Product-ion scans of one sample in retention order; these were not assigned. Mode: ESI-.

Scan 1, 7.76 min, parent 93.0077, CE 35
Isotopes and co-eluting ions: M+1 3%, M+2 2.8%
M/Z,relative abundance
50.9380,91
55.2839,91
57.4590,100
57.5324,79
66.5996,87
79.5454,86
79.9736,84
80.2259,89

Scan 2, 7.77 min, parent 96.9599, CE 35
M/Z,relative abundance
78.9587,56
79.9571,45
96.9598,100

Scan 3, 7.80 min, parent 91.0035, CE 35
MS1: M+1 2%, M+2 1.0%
M/Z,relative abundance
51.7847,89
55.7182,85
58.6468,85
76.3033,81
80.8066,100
85.2574,94

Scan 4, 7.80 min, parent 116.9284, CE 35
M/Z,relative abundance
73.0292,6
99.9255,100
116.9282,79

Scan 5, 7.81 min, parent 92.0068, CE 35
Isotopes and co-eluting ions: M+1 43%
M/Z,relative abundance
66.3971,100

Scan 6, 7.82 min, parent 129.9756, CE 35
M/Z,relative abundance
61.9880,100
88.0401,5
100.9333,7

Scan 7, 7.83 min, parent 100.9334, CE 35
M/Z,relative abundance
55.0574,22
83.9307,48
100.9332,100

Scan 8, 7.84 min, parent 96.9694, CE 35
M/Z,relative abundance
61.0811,4
78.9588,97
79.9570,100

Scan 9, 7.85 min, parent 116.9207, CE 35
M/Z,relative abundance
73.0291,5
99.9255,100

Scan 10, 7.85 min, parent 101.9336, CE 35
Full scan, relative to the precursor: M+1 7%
M/Z,relative abundance
52.3999,92
64.6560,81
69.7899,95
70.8596,100
88.9460,87
98.8106,100

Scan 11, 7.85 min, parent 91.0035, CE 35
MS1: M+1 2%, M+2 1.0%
M/Z,relative abundance
54.8610,79
62.3480,94
62.6487,87
79.6514,96
80.3097,87
81.3520,100

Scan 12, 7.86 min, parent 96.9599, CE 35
M/Z,relative abundance
78.9587,48
79.9570,52
96.9598,100

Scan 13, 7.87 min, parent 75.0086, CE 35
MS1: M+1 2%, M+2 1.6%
M/Z,relative abundance
55.9763,11
57.3128,10
75.0084,100

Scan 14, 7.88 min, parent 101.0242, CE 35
M/Z,relative abundance
57.0344,64
60.8929,59
83.9306,100
87.0766,57
98.0425,61

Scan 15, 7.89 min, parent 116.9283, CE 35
M/Z,relative abundance
73.0292,5
99.9255,100
116.9282,74

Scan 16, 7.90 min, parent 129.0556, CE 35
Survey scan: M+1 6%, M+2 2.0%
M/Z,relative abundance
61.9880,13
85.0290,5
98.9388,100
107.0172,6
114.8408,6

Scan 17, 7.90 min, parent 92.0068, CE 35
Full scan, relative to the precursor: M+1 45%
M/Z,relative abundance
51.2316,100
55.5153,97
56.4634,89
72.5993,89
83.9473,97

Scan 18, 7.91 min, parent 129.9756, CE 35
M/Z,relative abundance
61.9880,100
88.0401,7
100.9333,6

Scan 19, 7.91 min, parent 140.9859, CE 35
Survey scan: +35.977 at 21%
M/Z,relative abundance
50.5469,95
52.3921,72
64.7273,100
65.3686,77
76.9699,89
90.6575,79
97.7432,74
99.1636,77

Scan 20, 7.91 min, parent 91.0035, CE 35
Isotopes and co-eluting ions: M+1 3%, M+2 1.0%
M/Z,relative abundance
58.5972,100
59.9985,84
73.4685,80

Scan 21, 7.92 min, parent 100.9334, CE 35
M/Z,relative abundance
57.0342,34
83.9306,49
100.9334,100

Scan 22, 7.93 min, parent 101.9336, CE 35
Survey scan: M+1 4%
M/Z,relative abundance
50.3272,72
51.0068,80
51.2131,83
52.2293,86
56.3472,87
60.8564,96
63.6825,78
64.6966,100
68.5341,84
68.6946,80
74.1921,77
74.2134,91

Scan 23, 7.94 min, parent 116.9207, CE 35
M/Z,relative abundance
73.0292,5
99.9255,100

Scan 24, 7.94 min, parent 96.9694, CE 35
M/Z,relative abundance
54.5627,4
78.9587,100
79.9571,96

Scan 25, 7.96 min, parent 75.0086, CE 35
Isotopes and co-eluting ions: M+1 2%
M/Z,relative abundance
50.3968,11
54.5784,10
57.2447,10
60.5332,9
60.6083,9
61.8936,10
64.1462,9
64.6325,11
67.7318,10
75.0085,100

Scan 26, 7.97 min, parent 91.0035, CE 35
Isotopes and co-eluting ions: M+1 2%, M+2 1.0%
M/Z,relative abundance
58.4089,95
58.4578,94
63.9098,89
65.4217,89
68.3945,90
74.0682,100

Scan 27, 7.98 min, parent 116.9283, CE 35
M/Z,relative abundance
73.0292,4
99.9255,100
116.9282,75

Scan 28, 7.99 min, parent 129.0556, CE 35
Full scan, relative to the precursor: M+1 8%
M/Z,relative abundance
59.0295,6
61.9881,8
71.0319,5
85.0291,8
97.9313,7
98.9389,100

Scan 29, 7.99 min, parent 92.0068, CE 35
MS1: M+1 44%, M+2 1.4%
M/Z,relative abundance
50.3491,86
50.3570,87
54.9379,76
55.8973,88
59.3161,74
60.4097,77
64.6547,82
75.8440,80
77.9721,84
82.2035,100
86.5276,79

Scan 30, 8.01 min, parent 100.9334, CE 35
M/Z,relative abundance
83.9305,20
85.8223,20
100.9332,100

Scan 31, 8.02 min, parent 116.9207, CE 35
M/Z,relative abundance
73.0292,5
99.9255,100

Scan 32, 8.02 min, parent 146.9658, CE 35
M/Z,relative abundance
61.9881,100
102.9318,4

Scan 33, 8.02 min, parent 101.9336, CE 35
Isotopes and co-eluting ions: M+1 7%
M/Z,relative abundance
52.4181,89
55.7524,86
59.2598,94
68.9331,100
73.1143,100
76.6053,94
77.1549,89
82.4995,98
98.8220,92

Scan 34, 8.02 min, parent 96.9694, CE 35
M/Z,relative abundance
78.9587,100
79.9570,72
87.3946,4

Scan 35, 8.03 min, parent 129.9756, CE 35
M/Z,relative abundance
61.9881,100
88.0402,7
100.9333,7

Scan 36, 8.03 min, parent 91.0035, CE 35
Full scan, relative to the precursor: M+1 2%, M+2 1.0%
M/Z,relative abundance
51.8955,87
52.9156,79
53.9844,79
56.0785,81
57.0296,82
62.0875,83
63.0457,100
64.9034,81
66.9248,95
76.0979,84
78.9237,87
80.9191,88
83.0188,80
83.1176,77

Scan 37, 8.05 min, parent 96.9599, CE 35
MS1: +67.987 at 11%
M/Z,relative abundance
78.9587,67
79.9571,58
96.9598,100

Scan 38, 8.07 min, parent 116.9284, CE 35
M/Z,relative abundance
73.0292,4
99.9255,100
116.9282,77

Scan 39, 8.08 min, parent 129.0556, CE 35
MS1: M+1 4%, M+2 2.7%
M/Z,relative abundance
61.9880,7
84.1180,5
97.9310,8
98.9388,100
111.1175,6
127.1293,6

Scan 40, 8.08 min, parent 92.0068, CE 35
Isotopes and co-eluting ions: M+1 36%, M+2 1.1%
M/Z,relative abundance
52.8176,85
55.5400,85
56.3801,87
56.8541,91
63.0288,100
63.5996,100
67.5681,87
70.2574,96

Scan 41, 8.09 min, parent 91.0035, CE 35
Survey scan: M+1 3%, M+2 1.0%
M/Z,relative abundance
52.0280,82
56.2001,90
58.3732,100
85.9623,94

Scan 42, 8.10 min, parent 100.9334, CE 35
M/Z,relative abundance
57.0344,33
70.0052,26
83.9306,51
100.9334,100

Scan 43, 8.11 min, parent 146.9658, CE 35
M/Z,relative abundance
61.9881,100

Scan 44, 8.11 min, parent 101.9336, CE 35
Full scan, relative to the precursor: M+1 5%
M/Z,relative abundance
50.8196,86
51.2746,87
52.3896,100
64.3536,89
72.9587,96
73.4086,95
75.8597,91
79.1840,81

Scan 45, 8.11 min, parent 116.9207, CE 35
M/Z,relative abundance
73.0292,5
99.9255,100

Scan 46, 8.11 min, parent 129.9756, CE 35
M/Z,relative abundance
61.9881,100
88.0401,7
100.9333,9

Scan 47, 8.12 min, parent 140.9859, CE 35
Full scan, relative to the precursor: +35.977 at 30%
M/Z,relative abundance
58.9306,91
59.0880,96
76.9698,100
83.0184,98
83.0213,85
111.0175,82

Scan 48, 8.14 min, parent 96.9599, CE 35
M/Z,relative abundance
78.9587,64
79.9570,50
96.9598,100

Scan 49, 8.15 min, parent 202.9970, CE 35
M/Z,relative abundance
61.9337,30
79.9571,28
107.0375,33
170.9993,100
179.1713,26
188.8826,25
192.0675,23
194.1542,22

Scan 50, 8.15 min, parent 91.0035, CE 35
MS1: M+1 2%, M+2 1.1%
M/Z,relative abundance
56.6928,83
56.7252,69
62.1861,72
68.5755,64
70.1604,70
75.2585,100

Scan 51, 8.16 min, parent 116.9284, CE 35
M/Z,relative abundance
73.0291,6
99.9255,100
116.9282,75

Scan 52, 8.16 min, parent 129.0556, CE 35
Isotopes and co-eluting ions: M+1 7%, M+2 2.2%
M/Z,relative abundance
59.0729,4
61.9258,5
85.0292,8
97.9311,10
98.9388,100

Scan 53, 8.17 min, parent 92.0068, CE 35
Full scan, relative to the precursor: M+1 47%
M/Z,relative abundance
50.9749,70
54.6499,84
56.7552,84
57.9000,75
61.9574,83
75.2178,100

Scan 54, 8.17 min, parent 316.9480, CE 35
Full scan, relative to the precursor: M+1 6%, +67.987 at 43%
M/Z,relative abundance
51.0463,6
83.0499,25
109.0740,5
112.9852,100
157.1643,7

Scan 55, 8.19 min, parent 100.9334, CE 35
M/Z,relative abundance
83.9308,33
97.0401,29
100.9333,100

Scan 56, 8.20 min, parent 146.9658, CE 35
M/Z,relative abundance
61.9881,100

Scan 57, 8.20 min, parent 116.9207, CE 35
M/Z,relative abundance
73.0293,5
99.9255,100

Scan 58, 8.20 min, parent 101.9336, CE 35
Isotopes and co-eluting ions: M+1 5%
M/Z,relative abundance
59.7139,100
73.6484,91
81.7676,94
85.8782,95
89.4317,87
94.6934,94
96.0459,99

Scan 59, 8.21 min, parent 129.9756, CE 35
M/Z,relative abundance
61.9881,100
88.0402,9
98.9389,4
100.9332,13

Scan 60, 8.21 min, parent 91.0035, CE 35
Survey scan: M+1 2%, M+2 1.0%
M/Z,relative abundance
50.0820,87
57.4755,76
59.5620,81
70.4170,100
77.5480,93

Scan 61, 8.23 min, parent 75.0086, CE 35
M/Z,relative abundance
58.8590,16
64.2002,17
66.9195,16
70.7064,16
75.0085,100

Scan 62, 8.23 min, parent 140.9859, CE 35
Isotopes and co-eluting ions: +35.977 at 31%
M/Z,relative abundance
53.5902,81
59.3721,100
70.7024,79
76.9698,88
95.6335,81
102.7763,80

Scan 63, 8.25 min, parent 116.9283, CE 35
M/Z,relative abundance
73.0292,6
99.9255,100
116.9282,82

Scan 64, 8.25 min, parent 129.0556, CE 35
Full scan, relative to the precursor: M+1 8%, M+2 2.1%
M/Z,relative abundance
54.8953,6
97.9311,9
98.9389,100
106.9188,6
107.9987,6

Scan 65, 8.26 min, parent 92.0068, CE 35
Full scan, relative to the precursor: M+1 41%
M/Z,relative abundance
54.5570,94
54.5955,81
59.3798,81
60.2906,91
82.9835,100
86.0707,93

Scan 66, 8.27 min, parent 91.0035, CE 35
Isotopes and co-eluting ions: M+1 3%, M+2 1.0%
M/Z,relative abundance
54.2837,97
62.7182,100
64.1559,90
69.0304,98
73.3043,92

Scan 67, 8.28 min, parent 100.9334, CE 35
M/Z,relative abundance
55.0374,23
83.9306,59
98.0844,22
100.9333,100

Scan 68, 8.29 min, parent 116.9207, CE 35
M/Z,relative abundance
73.0292,6
99.9255,100

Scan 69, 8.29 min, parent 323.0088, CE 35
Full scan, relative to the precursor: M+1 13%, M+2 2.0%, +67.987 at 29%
M/Z,relative abundance
118.9660,22
144.9816,7
146.9608,100
146.9972,38
160.9763,5
174.9922,98

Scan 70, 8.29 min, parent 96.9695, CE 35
M/Z,relative abundance
51.1427,4
52.4315,4
78.9587,100
79.9570,73

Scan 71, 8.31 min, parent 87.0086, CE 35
M/Z,relative abundance
52.1939,56
56.4460,48
60.2651,56
76.0545,48
87.0084,100

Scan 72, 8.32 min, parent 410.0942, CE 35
M/Z,relative abundance
121.0290,26
121.0657,22
122.0326,10
122.0690,11
149.0604,5
187.0011,13
188.0046,7
193.0503,100
194.0536,70
261.0745,7
262.0789,8
322.0599,4

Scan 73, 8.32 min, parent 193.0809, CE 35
M/Z,relative abundance
75.0237,8
107.0500,5
119.0499,9
121.0292,100
121.0656,44
147.0085,12
149.0605,9

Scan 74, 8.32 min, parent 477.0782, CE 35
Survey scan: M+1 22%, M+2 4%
M/Z,relative abundance
121.0292,16
121.0656,16
149.0603,10
187.0009,7
193.0503,100
261.0380,22
261.0746,5
409.0897,17

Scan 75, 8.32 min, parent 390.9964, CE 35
M/Z,relative abundance
118.9661,6
146.9608,74
146.9974,15
174.9557,16
174.9922,100
323.0093,4

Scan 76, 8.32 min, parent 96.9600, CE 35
M/Z,relative abundance
78.9587,62
79.9571,50
80.0776,3
96.9598,100

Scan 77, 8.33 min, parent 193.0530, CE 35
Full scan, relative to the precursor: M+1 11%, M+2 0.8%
M/Z,relative abundance
75.0237,8
107.0499,4
119.0499,9
121.0292,100
121.0656,44
134.0369,4
147.0084,7
147.0448,5
149.0606,9
193.0504,24

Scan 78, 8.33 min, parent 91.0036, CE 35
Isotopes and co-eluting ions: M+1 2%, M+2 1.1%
M/Z,relative abundance
54.0931,80
55.7119,89
61.3395,95
67.0530,94
79.9306,76
87.7462,100

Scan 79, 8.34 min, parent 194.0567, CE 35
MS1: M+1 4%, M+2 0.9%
M/Z,relative abundance
75.0237,9
76.0269,10
104.9286,7
119.0500,7
120.0532,10
121.0291,79
121.0655,27
122.0325,100
122.0689,53
135.0403,5
147.0084,5
148.0119,12
150.0636,11
194.0536,26

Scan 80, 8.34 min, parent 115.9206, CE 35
M/Z,relative abundance
97.9312,4
99.9255,100
115.9204,66

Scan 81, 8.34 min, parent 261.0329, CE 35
M/Z,relative abundance
84.9904,10
113.0216,7
121.0291,34
121.0655,22
147.0083,5
149.0604,11
193.0503,100

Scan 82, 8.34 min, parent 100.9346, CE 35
M/Z,relative abundance
54.2919,25
59.3759,23
63.5833,24
64.3169,23
70.2742,26
74.1581,26
83.9306,67
90.3000,26
100.9334,100

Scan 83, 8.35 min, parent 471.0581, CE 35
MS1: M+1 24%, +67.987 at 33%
M/Z,relative abundance
118.9660,9
146.9972,100
147.0334,5
161.0131,4
175.0285,94
248.9717,5
323.0448,22

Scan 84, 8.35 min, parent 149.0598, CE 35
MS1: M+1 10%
M/Z,relative abundance
52.8497,82
53.4040,83
55.5255,79
56.8847,73
59.1828,80
61.2210,75
71.9084,74
73.7175,91
78.1388,87
78.6501,100
97.4933,89
121.0292,99
138.3470,97
147.3224,84

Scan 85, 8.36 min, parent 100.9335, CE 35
M/Z,relative abundance
67.5154,32
83.9306,64
93.7241,26
100.9333,100

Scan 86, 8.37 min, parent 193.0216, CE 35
M/Z,relative abundance
75.0237,8
107.0499,5
119.0499,9
121.0292,100
121.0655,43
147.0084,11
149.0605,8

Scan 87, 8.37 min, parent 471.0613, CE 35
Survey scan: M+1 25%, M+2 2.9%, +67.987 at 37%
M/Z,relative abundance
118.9661,11
146.9609,4
146.9972,100
175.0286,99
193.0505,8
298.7098,4
323.0449,20

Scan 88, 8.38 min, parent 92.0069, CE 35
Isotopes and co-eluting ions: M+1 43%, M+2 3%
M/Z,relative abundance
50.3644,98
67.5658,98
67.6574,100

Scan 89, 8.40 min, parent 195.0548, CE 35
M/Z,relative abundance
65.0844,13
104.9287,100
121.0295,26
122.0324,21
132.9352,30
190.9742,16

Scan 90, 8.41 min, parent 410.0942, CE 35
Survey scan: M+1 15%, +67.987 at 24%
M/Z,relative abundance
106.9211,14
121.0657,28
193.0502,100
194.0540,85
289.1982,14
359.3615,15

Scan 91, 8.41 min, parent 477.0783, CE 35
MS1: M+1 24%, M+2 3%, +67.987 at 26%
M/Z,relative abundance
56.9027,6
93.0720,6
102.9336,6
121.0294,12
121.0656,13
174.9029,7
193.0504,100
261.0375,18
271.7820,7
366.4021,7
409.0896,27

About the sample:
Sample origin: Homo sapiens
Mass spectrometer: Thermo Fusion Tribrid Orbitrap
Study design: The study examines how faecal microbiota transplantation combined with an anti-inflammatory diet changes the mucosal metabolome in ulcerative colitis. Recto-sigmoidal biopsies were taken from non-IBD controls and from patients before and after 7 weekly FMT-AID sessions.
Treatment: none (non-IBD control)
Clinical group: non-IBD control
Material: colon biopsy
Run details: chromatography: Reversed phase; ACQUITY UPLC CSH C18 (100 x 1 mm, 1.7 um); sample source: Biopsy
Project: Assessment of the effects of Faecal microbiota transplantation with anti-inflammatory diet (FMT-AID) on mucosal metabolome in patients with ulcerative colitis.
